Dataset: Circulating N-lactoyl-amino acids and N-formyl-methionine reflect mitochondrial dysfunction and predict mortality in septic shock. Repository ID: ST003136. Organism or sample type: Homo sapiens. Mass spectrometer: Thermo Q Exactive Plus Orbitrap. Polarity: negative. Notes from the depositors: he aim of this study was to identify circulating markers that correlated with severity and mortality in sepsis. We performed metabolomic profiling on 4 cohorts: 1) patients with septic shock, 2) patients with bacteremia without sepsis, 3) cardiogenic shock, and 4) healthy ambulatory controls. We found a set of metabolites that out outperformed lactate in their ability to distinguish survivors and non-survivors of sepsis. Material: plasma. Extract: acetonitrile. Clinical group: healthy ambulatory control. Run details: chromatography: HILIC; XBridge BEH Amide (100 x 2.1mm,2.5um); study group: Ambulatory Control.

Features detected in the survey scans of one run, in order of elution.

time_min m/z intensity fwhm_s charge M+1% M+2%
5.91 801.086 6.8e5 5 - - -
5.91 883.088 3.5e5 5 - - -
5.91 920.045 3.1e5 16 - - -
5.91 862.505 1.9e5 6 - - -
5.93 222.910 2.8e5 9 - - -
5.93 304.848 2.8e5 11 - - -
5.93 701.023 1.8e5 11 - - -
5.94 318.068 6.7e5 13 - - -
5.94 258.047 4.8e5 7 - - -
5.94 176.044 4.3e5 8 - - -
5.94 400.072 4.2e5 9 - - -
5.94 155.033 4.1e5 33 - - -
5.94 482.074 2.6e5 8 - - -
5.94 422.054 2.5e5 11 - - -
5.94 838.543 2.4e5 14 - - -
5.94 223.067 1.1e5 11 - - -
5.96 140.992 7.8e5 6 - - -
5.96 116.972 6.3e5 33 - - -
5.96 121.030 1.6e5 8 - - -
5.98 432.048 6.5e5 7 - - -
5.98 514.051 6.0e5 7 - - -
5.98 599.064 4.7e5 7 - - -
5.98 340.050 3.2e5 9 - - -
5.98 188.045 2.9e5 6 - - -
5.98 293.034 2.7e5 7 - - -
5.98 208.020 2.2e5 7 - - -
5.98 681.961 1.8e5 10 - - -
5.98 96.009 1.6e5 11 - - -
5.98 362.982 1.3e5 5 - - -
5.98 109.986 1.3e5 13 - - -
6.00 377.055 5.2e5 7 - - -
6.00 596.054 3.8e5 7 - - -
6.00 113.036 3.5e5 5 - - -
6.00 211.030 3.4e5 7 - - -
6.00 79.451 3.1e5 6 - - -
6.00 494.995 1.8e5 9 - - -
6.00 799.046 1.6e5 7 - - -
6.02 106.986 5.9e5 23 - - -
6.02 295.052 5.1e5 7 - - -
6.02 429.024 2.9e5 29 - - -
6.02 118.041 1.6e5 8 - - -
6.02 95.025 1.2e5 14 - - -
6.02 115.076 1.1e5 13 - - -
6.04 226.027 2.0e5 16 - - -
6.04 815.943 1.7e5 16 - - -
6.08 179.038 5.2e5 11 - - -
6.08 307.115 4.5e5 5 - - -
6.10 131.083 8.3e5 5 - - -
6.10 332.034 8.2e5 6 - - -
6.10 338.095 7.0e5 5 - - -
6.10 250.081 4.6e5 6 - - -
6.10 414.037 4.3e5 7 - - -
6.10 286.973 2.2e5 14 - - -
6.10 98.025 2.1e5 64 - - -
6.14 140.992 7.9e5 8 - - -
6.14 721.959 5.2e5 14 - - -
6.14 183.014 2.8e5 36 - - -
6.14 950.927 2.6e5 5 - - -
6.14 329.988 2.5e5 23 - - -
6.14 401.130 2.5e5 13 - - -
6.14 102.056 2.3e5 6 - - -
6.14 221.066 2.1e5 12 - - -
6.14 112.052 2.1e5 42 - - -
6.14 722.462 2.0e5 18 - - -
6.14 362.981 1.7e5 9 - - -
6.14 856.944 1.6e5 17 - - -
6.14 94.981 1.1e5 13 - - -
6.16 141.934 4.9e5 29 - - -
6.16 553.988 4.3e5 11 - - -
6.16 140.108 4.3e5 15 - - -
6.16 575.495 4.1e5 8 - - -
6.16 79.451 3.4e5 6 - - -
6.16 741.955 2.6e5 8 - - -
6.16 305.083 2.4e5 5 - - -
6.16 141.049 1.9e5 9 - - -
6.16 354.016 1.9e5 10 - - -
6.16 223.057 1.8e5 23 - - -
6.16 689.474 1.3e5 8 - - -
6.17 862.002 4.7e5 8 - - -
6.17 81.991 3.7e5 23 - - -
6.17 587.475 2.8e5 16 - - -
6.17 681.459 2.4e5 6 - - -
6.17 140.009 2.2e5 9 - - -
6.19 778.992 7.5e5 10 - - -
6.19 594.990 6.2e5 8 - - -
6.19 832.983 5.6e5 8 - - -
6.19 920.046 4.4e5 7 - - -
6.19 803.962 4.3e5 9 - - -
6.19 710.480 4.1e5 11 - - -
6.19 688.973 4.0e5 11 - - -
6.19 606.971 3.9e5 9 - - -
6.19 553.012 3.5e5 31 - - -
6.19 792.483 3.3e5 16 - - -
6.19 897.945 3.2e5 6 - - -
6.19 645.015 2.9e5 6 - - -
6.19 126.006 2.6e5 31 - - -
6.19 809.524 2.3e5 6 - - -
6.19 932.025 2.2e5 5 - - -
6.19 108.007 2.2e5 24 - - -
6.19 955.986 2.2e5 6 - - -
6.19 328.000 2.0e5 20 - - -
6.19 691.194 1.6e5 8 - - -
6.19 124.998 1.5e5 8 - - -
6.21 70.340 8.3e5 9 - - -
6.21 534.016 7.2e5 8 - - -
6.21 885.964 6.4e5 6 - - -
6.21 616.497 5.9e5 8 - - -
6.21 717.043 5.8e5 8 - - -
6.21 657.498 5.8e5 9 - - -
6.21 850.023 4.8e5 7 - - -
6.21 76.257 4.4e5 32 - - -
6.21 914.986 4.4e5 10 - - -
6.21 891.023 4.3e5 5 - - -
6.21 751.481 4.2e5 10 - - -
6.21 79.451 4.1e5 5 - - -
6.21 727.019 3.9e5 5 2 62 -
6.21 647.972 3.8e5 13 - - -
6.21 966.959 3.4e5 8 1 85 -
6.21 73.002 2.9e5 8 - - -
6.21 833.485 2.7e5 7 - - -
6.21 821.504 2.6e5 7 - - -
6.21 512.987 2.3e5 7 - - -
6.21 82.114 2.2e5 11 - - -
6.21 289.012 2.1e5 6 - - -
6.21 763.463 1.9e5 14 2 101 -
6.21 88.563 1.6e5 7 - - -
6.21 236.015 1.6e5 12 - - -
6.21 70.451 1.4e5 10 - - -
6.23 127.997 6.9e5 5 - - -
6.23 533.991 5.9e5 8 - - -
6.23 635.991 5.6e5 10 - - -
6.23 545.972 4.6e5 24 - - -
6.23 768.020 4.5e5 7 - - -
6.23 669.479 4.4e5 10 - - -
6.23 884.956 3.5e5 9 - - -
6.23 774.941 2.9e5 10 - - -
6.23 676.992 2.6e5 11 - - -
6.23 125.993 2.3e5 14 - - -
6.23 224.999 1.5e5 5 - - -
6.25 802.952 3.3e5 14 - - -
6.25 504.971 2.5e5 13 - - -
6.25 495.174 2.4e5 8 - - -
6.25 272.013 2.3e5 17 - - -
6.25 659.953 1.8e5 9 - - -
6.27 413.170 7.4e5 3 - - -
6.27 598.955 5.8e5 5 - - -
6.27 100.986 5.2e5 5 - - -
6.29 286.974 8.2e5 5 - - -
6.29 131.046 5.4e5 12 - - -
6.29 118.051 5.1e5 3 - - -
6.29 215.033 4.5e5 3 - - -
6.29 270.943 3.5e5 3 - - -
6.29 164.978 3.5e5 14 - - -
6.29 352.945 2.9e5 3 - - -
6.29 196.994 2.5e5 6 - - -
6.29 80.012 1.5e5 16 - - -
6.29 74.025 1.5e5 3 - - -
6.29 227.005 9.3e4 13 - - -
6.29 101.011 7.4e4 5 - - -
6.31 195.051 6.7e5 16 1 9 -
6.31 347.003 4.8e5 8 - - -
6.31 87.009 4.0e5 28 - - -
6.31 71.014 1.3e5 23 - - -
6.31 687.008 1.2e5 7 - - -
6.31 109.041 9.9e4 23 - - -
6.31 160.061 8.6e4 5 - - -
6.31 143.108 8.0e4 23 - - -
6.31 76.032 6.3e4 22 - - -
6.31 727.002 6.3e4 6 - - -
6.33 671.077 8.4e5 5 - - -
6.33 173.009 7.7e5 8 - - -
6.33 693.059 5.6e5 5 1 58 -
6.33 581.044 5.5e5 6 - - -
6.33 629.111 4.5e5 5 - - -
6.33 261.073 3.9e5 5 - - -
6.33 395.056 3.5e5 5 - - -
6.33 135.027 3.3e5 6 - - -
6.33 341.999 3.2e5 4 - - -
6.33 117.016 3.0e5 7 - - -
6.33 431.023 2.9e5 6 - - -
6.33 166.984 2.8e5 8 - - -
6.33 115.004 2.7e5 7 - - -
6.33 157.523 2.6e5 5 - - -
6.33 351.009 2.3e5 6 - - -
6.33 457.031 2.2e5 6 - - -
6.33 190.036 2.2e5 5 - - -
6.33 128.035 2.0e5 6 - - -
6.33 201.025 2.0e5 6 - - -
6.33 539.033 1.8e5 7 - - -
6.33 78.265 1.8e5 4 - - -
6.33 247.094 1.7e5 7 - - -
6.33 621.036 1.5e5 6 - - -
6.33 293.176 1.3e5 7 - - -
6.33 203.067 1.3e5 10 - - -
6.33 102.056 1.2e5 6 - - -
6.33 158.939 1.2e5 8 - - -
6.33 153.999 1.1e5 4 - - -
6.33 605.005 1.1e5 7 - - -
6.33 145.014 1.1e5 17 - - -
6.33 122.025 9.9e4 12 - - -
6.33 152.046 8.9e4 7 - - -
6.33 164.011 8.6e4 7 - - -
6.33 583.043 8.6e4 6 - - -
6.33 115.040 8.1e4 24 - - -
6.33 199.170 7.0e4 23 - - -
6.33 116.035 6.2e4 14 - - -
6.33 269.063 6.2e4 5 - - -
6.33 129.092 5.2e4 22 - - -
6.33 115.015 3.7e4 22 - - -
6.33 207.051 3.2e4 20 - - -
6.33 130.051 3.2e4 20 - - -
6.35 147.030 4.5e5 22 - - -
6.35 149.045 1.2e5 8 - - -
6.35 174.041 1.1e5 5 - - -
6.35 357.029 8.5e4 6 - - -
6.35 158.989 7.6e4 22 - - -
6.35 177.040 7.5e4 8 - - -
6.35 710.969 6.5e4 10 - - -
6.35 199.007 6.1e4 5 - - -
6.35 105.047 5.8e4 21 - - -
6.35 125.036 3.5e4 22 - - -
6.37 141.012 7.3e5 10 - - -
6.37 129.019 6.0e5 11 - - -
6.37 82.003 1.6e5 7 - - -
6.37 389.126 1.4e5 12 - - -
6.37 131.035 1.2e5 22 - - -
6.37 92.026 8.3e4 22 - - -
6.37 114.936 5.6e4 7 - - -
6.37 110.072 5.0e4 13 - - -
6.37 94.030 3.6e4 22 - - -
6.37 171.066 3.0e4 11 - - -
6.39 176.044 1.5e5 14 - - -
6.39 82.954 7.2e4 22 - - -
6.39 411.991 4.1e4 9 - - -
6.39 138.020 3.6e4 16 - - -
6.39 126.020 3.2e4 21 - - -
6.41 112.937 6.5e5 5 - - -
6.41 368.976 3.0e5 11 - - -
6.41 434.949 2.1e5 11 - - -
6.41 188.939 1.3e5 11 - - -
6.41 310.935 1.2e5 10 - - -
6.41 474.941 1.1e5 9 - - -
6.41 392.938 1.1e5 10 - - -
6.41 162.960 9.2e4 14 - - -
6.41 228.932 7.4e4 9 - - -
6.41 556.944 7.0e4 9 - - -
6.41 458.910 6.4e4 9 - - -
6.41 114.980 5.0e4 22 - - -
6.41 192.023 4.4e4 12 - - -
6.41 136.991 4.3e4 17 - - -
6.41 416.900 4.1e4 7 - - -
6.41 728.880 4.0e4 5 - - -
6.41 242.985 3.5e4 15 - - -
6.41 580.905 3.4e4 7 - - -
6.41 96.978 3.1e4 14 - - -
6.41 704.919 3.0e4 7 - - -
6.41 165.005 2.9e4 16 - - -
6.43 255.060 2.1e5 7 - - -
6.43 540.913 7.8e4 9 - - -
6.43 376.907 5.5e4 9 - - -
6.43 122.968 5.1e4 9 - - -
6.43 646.878 5.1e4 6 - - -
6.43 126.905 4.9e4 22 - - -
6.43 288.998 4.4e4 9 - - -
6.43 344.958 4.4e4 16 - - -
6.43 498.903 3.4e4 7 - - -
6.43 359.045 3.2e4 5 - - -
6.43 507.926 3.0e4 6 - - -
6.43 384.951 3.0e4 6 - - -
6.45 233.078 6.5e5 7 1 8 -
6.45 215.067 5.2e5 7 1 8 -
6.45 255.047 1.4e5 7 - - -
6.45 435.152 9.6e4 12 - - -
6.45 352.146 9.5e4 12 - - -
6.45 277.042 7.7e4 7 - - -
6.45 123.048 7.3e4 16 - - -
6.45 101.981 5.2e4 9 - - -
6.45 415.142 3.6e4 9 - - -
6.45 94.005 3.6e4 18 - - -
6.45 118.970 3.4e4 15 - - -
6.45 171.103 3.1e4 17 - - -
6.47 353.149 7.4e5 10 - - -
6.47 185.076 4.9e5 12 - - -
6.47 105.038 2.9e5 15 - - -
6.47 413.170 2.8e5 10 - - -
6.47 91.030 2.5e5 42 - - -
6.47 416.145 2.5e5 10 - - -
6.47 229.093 2.4e5 12 - - -
6.47 508.218 2.0e5 11 - - -
6.47 118.041 1.5e5 22 - - -
6.47 178.072 1.4e5 9 - - -
6.47 285.989 1.3e5 10 - - -
6.47 335.139 1.1e5 9 - - -
6.47 149.055 7.4e4 12 - - -
6.47 223.082 6.5e4 23 - - -
6.47 114.936 6.0e4 15 - - -
6.47 171.041 5.5e4 11 - - -
6.47 622.916 5.2e4 7 - - -
6.47 391.123 4.7e4 11 - - -
6.47 528.932 3.7e4 6 - - -
6.47 256.236 3.6e4 20 - - -
6.47 184.073 3.1e4 10 - - -
6.47 412.167 3.0e4 6 - - -
6.47 228.090 2.9e4 9 - - -
6.47 158.970 2.9e4 14 - - -
6.49 123.902 6.2e4 17 - - -
6.49 598.956 6.2e4 14 - - -
6.49 220.945 5.4e4 16 - - -
6.51 344.006 3.8e5 7 - - -
6.51 318.020 1.3e5 7 - - -
6.51 365.988 7.2e4 6 - - -
6.53 428.905 6.5e4 8 - - -
6.53 510.908 4.2e4 8 - - -
6.53 236.078 3.0e4 9 - - -
6.53 340.002 3.0e4 10 - - -
6.55 291.084 7.5e5 5 - - -
6.55 178.963 7.0e5 5 - - -
6.55 343.995 7.0e5 5 - - -
6.55 88.988 5.0e5 5 - - -
6.55 260.873 4.7e5 6 - - -
6.55 238.891 4.6e5 5 - - -
6.55 135.027 3.9e5 5 - - -
6.55 112.937 3.8e5 5 - - -
6.55 282.948 3.6e5 8 - - -
6.55 98.965 2.9e5 5 - - -
6.55 240.938 2.7e5 8 - - -
6.55 97.960 2.6e5 5 - - -
6.55 96.963 2.5e5 4 - - -
6.55 342.876 2.5e5 6 - - -
6.55 190.036 2.0e5 5 - - -
6.55 96.957 2.0e5 4 - - -
6.55 322.941 1.8e5 8 - - -
6.55 111.009 1.3e5 19 - - -
6.55 240.871 1.2e5 6 - - -
6.55 195.906 1.2e5 9 - - -
6.55 411.020 1.2e5 5 - - -
6.55 120.938 1.1e5 6 - - -
6.55 79.957 1.1e5 4 - - -
6.55 96.992 1.1e5 4 - - -
6.55 424.880 9.6e4 5 - - -
6.55 180.942 8.6e4 4 - - -
6.55 96.956 8.3e4 5 - - -
6.55 90.010 8.2e4 23 - - -
6.55 239.871 7.6e4 4 - - -
6.55 237.871 7.5e4 6 - - -
6.55 234.872 7.3e4 6 - - -
6.55 433.002 6.8e4 6 - - -
6.55 99.926 6.6e4 14 - - -
6.55 224.906 6.5e4 8 - - -
6.55 242.873 6.2e4 6 - - -
6.55 236.871 5.5e4 6 - - -
6.55 92.043 5.5e4 5 - - -
6.55 454.984 5.2e4 6 - - -
6.55 202.941 5.2e4 5 - - -
6.55 136.953 5.2e4 5 - - -
6.55 210.972 4.2e4 5 - - -
6.55 134.036 3.0e4 14 - - -
6.57 194.906 6.8e5 11 - - -
6.57 96.964 1.8e5 5 - - -
6.57 306.910 1.3e5 8 - - -
6.57 143.915 1.3e5 10 - - -
6.57 117.929 1.1e5 22 - - -
6.57 140.962 1.1e5 5 - - -
6.57 364.951 9.2e4 8 - - -
6.57 382.869 9.1e4 5 - - -
6.57 96.928 7.8e4 5 - - -
6.57 238.870 7.8e4 8 - - -
6.57 404.944 7.7e4 8 - - -
6.57 464.872 5.9e4 5 - - -
6.57 476.966 5.4e4 8 - - -
6.57 448.841 5.0e4 5 - - -
6.57 298.922 3.9e4 8 - - -
6.57 156.998 3.8e4 18 - - -
6.57 264.899 3.6e4 5 - - -
6.57 227.104 2.9e4 5 - - -
6.57 196.904 2.9e4 8 - - -
6.59 225.099 1.1e5 5 - - -
6.59 388.913 1.1e5 8 - - -
6.59 470.916 6.2e4 8 - - -
6.59 346.902 5.8e4 8 - - -
6.59 114.934 5.3e4 11 - - -
6.59 486.947 4.4e4 8 - - -
6.59 446.954 4.4e4 8 - - -
6.59 236.953 4.0e4 14 - - -
6.59 134.047 4.0e4 17 - - -
6.59 307.115 3.7e4 9 - - -
6.59 208.935 3.6e4 14 - - -
6.59 494.877 3.5e4 8 - - -
6.59 171.139 3.4e4 21 - - -
6.59 122.036 3.2e4 16 - - -
6.59 552.919 3.0e4 8 - - -
6.61 154.947 1.7e5 5 - - -
6.61 173.957 1.4e5 15 - - -
6.61 93.010 1.3e5 24 - - -
6.61 232.979 9.7e4 15 - - -
6.61 174.955 9.5e4 6 - - -
6.61 232.925 7.7e4 6 - - -
6.61 141.072 7.2e4 7 - - -
6.61 516.952 7.0e4 4 - - -
6.61 147.041 4.8e4 9 - - -
